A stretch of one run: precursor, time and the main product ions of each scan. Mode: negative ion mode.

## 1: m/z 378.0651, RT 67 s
strong (>30%): 78.9190 93.0370 236.1100 298.9998 357.0930
medium (5-30%): 61.9851 61.9940 79.9534 80.9137 96.9550 130.0582 195.0494 196.0397 221.1441 243.0259 264.0323 272.0701 277.0081 298.1378 357.0399

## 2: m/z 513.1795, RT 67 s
strong (>30%): 375.0314 513.1825
medium (5-30%): 78.9215 79.9572 80.9175 129.0538 182.8232 277.0222 353.0446 376.0362 378.2192 378.2438 391.0079 511.5699

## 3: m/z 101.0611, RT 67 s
strong (>30%): 83.9331 101.0625

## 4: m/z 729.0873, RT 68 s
strong (>30%): 353.0471 729.0811
medium (5-30%): 354.0485 375.0312

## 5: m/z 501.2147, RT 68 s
strong (>30%): 501.2080
medium (5-30%): 96.9578 192.0505 353.0392 353.0550
weak (<5%): 78.9227 80.9162 129.0538 129.0633 138.8835 192.0389 289.1064 349.1478 355.0327 355.0486 375.0204

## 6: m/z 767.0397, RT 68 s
strong (>30%): 375.0312 767.0367
medium (5-30%): 283.2637 303.2300 304.2316 305.2397 353.0497 390.9994 716.5092 717.5288
weak (<5%): 284.2721 354.0590 355.0353 456.9685 501.2111 502.2151

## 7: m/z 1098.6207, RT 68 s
strong (>30%): 353.0497 1098.6069
medium (5-30%): 303.2251 304.2316 354.0564 355.0300 355.0512 355.0697 375.0149 375.0367 673.5176 717.4874 717.5212 766.5309 767.0173 767.5193 767.5388 767.5739 773.8308

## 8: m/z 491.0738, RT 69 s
strong (>30%): 353.0474 375.0315
medium (5-30%): 78.9203 80.9175 160.8402 354.0567 371.0556
weak (<5%): 61.9907

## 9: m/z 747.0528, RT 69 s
strong (>30%): 327.2383 328.2354 353.0474 355.0488
medium (5-30%): 255.2343 281.2479 283.2403 354.0487 436.2785
weak (<5%): 282.2527 284.2438 371.0475 375.0342

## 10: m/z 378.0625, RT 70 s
strong (>30%): 78.9203
medium (5-30%): 59.0126 61.9918 80.9150 80.9668 93.0330 96.9592 129.0555 181.0663 182.8213 236.1058 277.0176 298.1404 298.9974

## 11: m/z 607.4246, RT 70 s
strong (>30%): 59.0169
medium (5-30%): 71.0102 78.9215 80.9162 80.9225 89.0260 113.0239 119.0353 129.0506 227.2029 256.2296 281.2454 313.1834 353.0472 354.0459 375.0232 376.0307 454.9464 455.1232 456.1249 534.3053 547.3828 563.0997 564.0671 607.4293

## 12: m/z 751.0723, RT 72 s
strong (>30%): 375.0317 751.0688
medium (5-30%): 303.2328 304.2295 353.0396

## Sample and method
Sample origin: Homo sapiens
MS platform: ABI Sciex 6600 TripleTOF
Sample: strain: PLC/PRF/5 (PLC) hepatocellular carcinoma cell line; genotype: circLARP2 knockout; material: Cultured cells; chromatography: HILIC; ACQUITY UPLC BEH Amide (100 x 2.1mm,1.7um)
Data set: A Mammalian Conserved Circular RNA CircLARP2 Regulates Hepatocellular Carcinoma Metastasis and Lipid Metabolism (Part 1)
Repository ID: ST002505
